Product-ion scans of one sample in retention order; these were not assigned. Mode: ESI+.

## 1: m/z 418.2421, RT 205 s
70.067 5
119.050 7
120.080 6
130.064 5
166.091 6
175.083 6
207.111 9
251.106 6
259.142 6
264.123 7
293.149 25
294.158 100
295.161 15
402.155 8

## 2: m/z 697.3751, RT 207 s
120.084 100
223.076 93
372.017 97
395.026 93
396.139 86
411.132 83
415.123 86
571.686 83
661.003 88

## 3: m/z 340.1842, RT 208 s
89.058 22
110.072 29
142.054 22
164.073 100
180.106 22
196.080 22
207.051 22
233.074 21
312.047 26
315.158 35
337.670 59
338.172 44

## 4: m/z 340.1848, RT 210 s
89.059 31
111.031 29
136.075 53
154.045 32
164.070 100
165.075 94
182.082 30
183.084 37
252.090 38
313.173 34
337.677 56
338.166 55

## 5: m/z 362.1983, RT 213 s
89.059 32
133.084 13
136.065 17
260.106 14
277.102 16
293.040 13
303.200 15
359.685 100
360.178 38

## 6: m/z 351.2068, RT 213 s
89.059 64
124.077 12
133.087 100
144.076 42
173.079 13
177.111 61
180.100 11
193.051 19
221.140 13
270.026 10
294.905 10
309.989 14
331.175 11
349.183 13

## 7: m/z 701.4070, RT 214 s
84.082 100

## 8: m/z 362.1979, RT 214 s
89.059 100
124.076 59
243.123 69
287.031 54
301.102 59
301.135 66
338.905 57
359.677 57
360.186 51

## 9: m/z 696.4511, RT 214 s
89.060 53
133.085 100
237.137 14
613.069 16
622.051 19
672.242 16

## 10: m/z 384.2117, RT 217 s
89.058 22
111.042 14
124.075 20
133.084 32
161.065 11
177.109 11
180.102 31
251.094 11
259.144 15
260.130 11
270.076 12
381.195 24
381.696 100
382.200 45

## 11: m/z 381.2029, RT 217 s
86.099 37
89.060 60
133.086 83
144.079 100
196.089 38
218.102 76
240.115 61
249.840 37
251.077 59
262.124 43
277.094 57
284.134 67
359.181 63
360.184 84

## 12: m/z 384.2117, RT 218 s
137.098 33
254.098 37
303.097 33
338.190 65
381.198 71
381.699 100
382.201 55
382.702 36

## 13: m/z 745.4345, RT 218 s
303.178 100
644.014 71
648.244 79
743.316 72

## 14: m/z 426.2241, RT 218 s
124.038 42
126.054 55
177.011 44
180.103 42
303.164 45
319.769 42
321.071 100
389.150 50
410.129 67
424.213 54

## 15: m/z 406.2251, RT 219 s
89.061 66
107.072 17
124.077 23
133.086 45
144.078 22
174.069 17
203.028 17
233.071 24
275.024 18
279.132 19
403.210 96
403.708 100
404.215 65
404.717 24

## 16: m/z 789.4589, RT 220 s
177.111 1
515.132 1
525.464 1
528.347 1
785.479 1
789.447 100

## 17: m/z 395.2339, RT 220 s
73.029 12
89.060 84
130.066 7
133.086 100
134.087 19
144.077 18
166.092 16
177.111 43
178.115 14
180.101 10
188.101 9
217.098 7
221.136 15
347.170 8

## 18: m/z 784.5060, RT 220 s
89.060 40
133.086 100
175.094 16
177.113 24
178.116 12
219.116 8
221.136 12
305.121 9
342.219 11
387.165 10
517.274 10
535.149 9
767.467 16
782.331 9

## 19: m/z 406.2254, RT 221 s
89.061 62
111.044 20
124.078 18
166.086 26
177.111 26
206.110 19
218.097 23
240.110 19
264.121 17
279.132 35
295.110 19
403.210 52
403.709 100
404.209 47

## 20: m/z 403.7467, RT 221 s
89.061 50
133.086 100
166.086 35
177.113 29
206.119 25
277.090 20
279.134 39
280.134 22
381.191 31

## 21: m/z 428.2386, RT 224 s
133.086 38
144.076 27
166.089 17
177.113 14
403.209 10
403.710 9
425.223 100
425.724 72
426.222 17
426.720 13

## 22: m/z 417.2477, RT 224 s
89.059 97
124.079 7
133.086 100
134.090 19
144.076 38
155.099 7
166.091 21
177.113 65
188.105 8
220.133 11
221.138 19
249.160 8
293.150 31
294.157 9

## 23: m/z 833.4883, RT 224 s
164.067 75
303.171 92
677.532 77
830.297 100

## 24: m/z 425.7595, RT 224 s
89.059 100
122.063 28
133.085 86
144.076 44
166.091 93
177.110 78
218.097 73
221.135 72
233.075 29
262.122 31
336.061 35
403.210 59
403.719 48
424.188 31

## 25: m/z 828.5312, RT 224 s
89.058 46
133.086 100
177.115 63
811.487 30

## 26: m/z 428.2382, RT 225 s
89.058 41
166.090 33
267.157 23
284.142 25
292.903 22
300.131 26
301.133 36
359.050 24
363.008 24
403.711 35
425.222 100
425.720 100
426.163 34
426.237 57

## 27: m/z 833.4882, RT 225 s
831.244 100
831.574 94

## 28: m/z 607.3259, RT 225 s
95.049 4
180.102 5
333.126 4
343.165 100
344.170 18
382.124 4
465.229 12
466.227 11
504.166 5
551.720 4
589.302 6
605.344 8
607.319 14

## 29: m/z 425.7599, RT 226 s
89.059 100
111.073 52
133.087 91
228.104 52
262.114 65
279.094 47
288.919 55
303.182 47
318.171 57
333.824 55
334.934 59
423.182 60

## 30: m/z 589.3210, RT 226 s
133.090 19
177.108 19
303.167 17
458.227 15
466.160 17
496.145 14
573.235 20
586.303 100
586.806 35
587.237 25
587.310 40

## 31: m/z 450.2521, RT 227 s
89.059 16
133.085 22
144.077 14
177.111 8
447.233 100
447.736 77
448.234 28
448.739 9

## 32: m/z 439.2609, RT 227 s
87.044 11
89.060 93
102.067 8
122.063 11
124.080 12
133.086 100
134.089 13
144.077 50
166.090 32
177.112 68
178.115 12
188.104 21
210.115 7
221.142 10

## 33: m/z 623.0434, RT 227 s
331.952 10
353.959 7
393.975 17
413.977 13
415.971 15
455.987 13
457.985 8
475.996 21
477.989 40
478.987 6
540.005 100
541.008 9
558.017 33
559.022 7

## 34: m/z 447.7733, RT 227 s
89.060 23
133.087 27
134.090 7
144.076 30
166.088 16
177.114 23
221.136 7
240.109 7
262.125 8
267.066 10
425.223 12
428.133 100
429.138 42
445.168 15

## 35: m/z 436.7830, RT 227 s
89.059 47
124.079 5
131.069 7
133.085 100
134.091 6
144.076 36
166.088 11
175.095 9
177.113 20
221.141 13
283.176 7
310.129 7
419.220 5
435.249 5

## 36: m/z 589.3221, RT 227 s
133.087 12
303.172 5
313.125 6
323.146 6
366.881 5
449.139 6
450.685 5
468.167 5
517.066 7
547.157 5
586.307 18
586.815 10
587.295 9
589.315 100

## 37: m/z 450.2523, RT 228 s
89.060 10
133.088 20
144.078 7
166.087 9
177.111 26
180.103 18
188.101 14
251.099 7
262.130 9
299.140 7
425.222 14
447.236 100
447.739 61
448.236 13

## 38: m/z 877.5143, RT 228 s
344.158 69
430.215 77
575.627 81
591.219 100

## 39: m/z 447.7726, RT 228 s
80.053 6
126.092 8
133.087 14
144.074 7
177.111 10
259.091 6
357.110 7
393.988 6
410.120 12
412.289 6
428.135 100
429.137 29
430.303 7
446.143 7

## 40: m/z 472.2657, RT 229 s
89.060 12
133.085 24
144.076 15
166.090 10
177.111 12
344.171 8
345.176 11
347.171 9
469.249 100
469.749 61
470.250 23

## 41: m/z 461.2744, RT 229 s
89.060 66
102.067 5
124.082 4
131.070 4
133.086 100
134.090 9
144.076 35
155.100 5
166.090 15
177.112 33
178.117 6
188.103 19
221.142 14
309.185 4

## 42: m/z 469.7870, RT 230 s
89.059 23
133.086 36
144.076 19
166.092 17
177.111 18
188.100 4
221.135 6
232.127 5
343.166 21
344.173 100
345.176 31
461.769 4
467.297 7
468.249 41

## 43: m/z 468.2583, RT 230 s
89.059 12
133.085 14
177.111 11
196.086 10
207.056 8
218.098 7
251.078 7
277.092 7
285.159 28
343.164 19
344.173 100
345.178 22
420.289 10
466.292 8

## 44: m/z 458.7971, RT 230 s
87.043 5
89.060 55
124.082 9
131.070 7
133.086 100
144.077 20
155.097 5
166.090 15
177.112 45
188.102 7
210.116 7
221.140 13
283.173 5
375.207 5

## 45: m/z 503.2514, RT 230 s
233.070 11
276.118 7
405.188 6
436.205 11
436.725 7
458.726 9
469.242 7
472.257 65
472.757 26
480.238 100
480.738 47
481.241 14
481.747 10
500.197 8

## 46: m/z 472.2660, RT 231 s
89.060 30
133.086 34
144.075 15
166.092 16
177.113 25
221.138 12
344.171 12
345.174 15
469.246 100
469.751 68
470.251 24

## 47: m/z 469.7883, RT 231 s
89.060 14
122.064 5
133.085 26
144.076 13
145.081 5
155.098 5
166.089 10
178.118 6
188.099 5
343.165 18
344.173 100
345.174 24
461.267 5
468.253 51

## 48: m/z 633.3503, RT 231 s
133.086 23
261.137 18
287.146 15
315.104 14
409.694 14
495.166 16
609.307 14
617.164 27
619.806 21
622.032 41
630.277 16
630.336 100
630.834 90
631.354 18

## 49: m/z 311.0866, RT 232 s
65.039 5
92.049 46
93.055 6
108.044 81
109.048 5
127.049 6
141.053 11
154.061 18
155.068 5
156.011 21
156.076 100
157.080 8
173.058 15
245.103 5

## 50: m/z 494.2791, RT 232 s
89.060 27
133.085 29
144.077 25
166.091 41
177.113 20
188.103 17
491.261 100
491.763 73
492.262 26
492.763 12

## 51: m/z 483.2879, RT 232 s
89.059 62
131.071 9
133.085 100
134.090 8
144.077 72
166.089 41
177.113 70
178.115 9
188.105 14
221.138 23
283.174 9
309.191 7
349.138 12
385.049 8

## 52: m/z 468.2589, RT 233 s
73.030 5
89.059 7
124.076 3
133.087 3
166.085 3
180.103 4
211.124 3
285.161 23
286.163 4
343.165 21
344.172 100
345.176 22
385.043 3
468.252 4

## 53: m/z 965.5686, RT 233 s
133.084 42
311.080 100
333.061 63
334.066 35
356.045 33
644.315 49
961.593 39

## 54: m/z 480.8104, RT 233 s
87.044 9
89.060 63
124.081 7
133.086 100
134.089 8
144.077 35
155.098 6
166.089 23
177.111 48
188.104 12
210.119 5
219.122 5
221.141 14
479.242 10

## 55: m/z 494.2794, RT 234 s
89.060 24
133.085 20
144.076 39
166.091 32
177.110 23
180.101 21
188.101 15
221.140 17
283.173 13
331.188 18
491.261 100
491.763 43
492.265 26

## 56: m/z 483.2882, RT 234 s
87.044 14
89.059 79
133.086 100
144.076 66
166.087 36
168.065 19
175.096 17
177.113 56
210.118 13
345.143 27
349.139 53
355.045 12
385.050 18
462.265 16

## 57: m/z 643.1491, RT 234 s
89.063 3
311.081 3
333.017 3
333.063 100
333.140 3
334.065 18
335.057 5
419.228 3
441.186 3
542.010 3
554.251 7
555.256 3
572.252 4
641.371 30

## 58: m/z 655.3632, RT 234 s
89.059 40
133.085 30
177.114 18
195.123 32
287.147 19
311.082 30
355.038 23
525.298 18
554.251 32
603.287 19
644.854 19
652.339 100
652.845 50
653.292 31

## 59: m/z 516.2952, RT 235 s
133.086 19
144.077 14
166.091 9
177.112 10
188.102 12
319.242 12
337.253 40
338.255 13
462.268 100
463.272 30
464.271 11
513.275 52
513.775 36
514.281 10

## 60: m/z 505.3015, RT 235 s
89.060 77
124.080 6
131.070 6
133.086 100
134.089 7
144.076 54
166.091 38
175.097 7
177.112 67
178.117 6
188.102 21
210.117 13
221.138 27
393.212 6

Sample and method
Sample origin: Homo sapiens
MS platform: maXis
Preparation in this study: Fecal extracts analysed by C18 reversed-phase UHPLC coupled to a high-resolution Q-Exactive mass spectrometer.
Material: feces
Clinical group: inflammatory bowel disease
Dataset: IBD Severity Part 2 Human Samples
Repository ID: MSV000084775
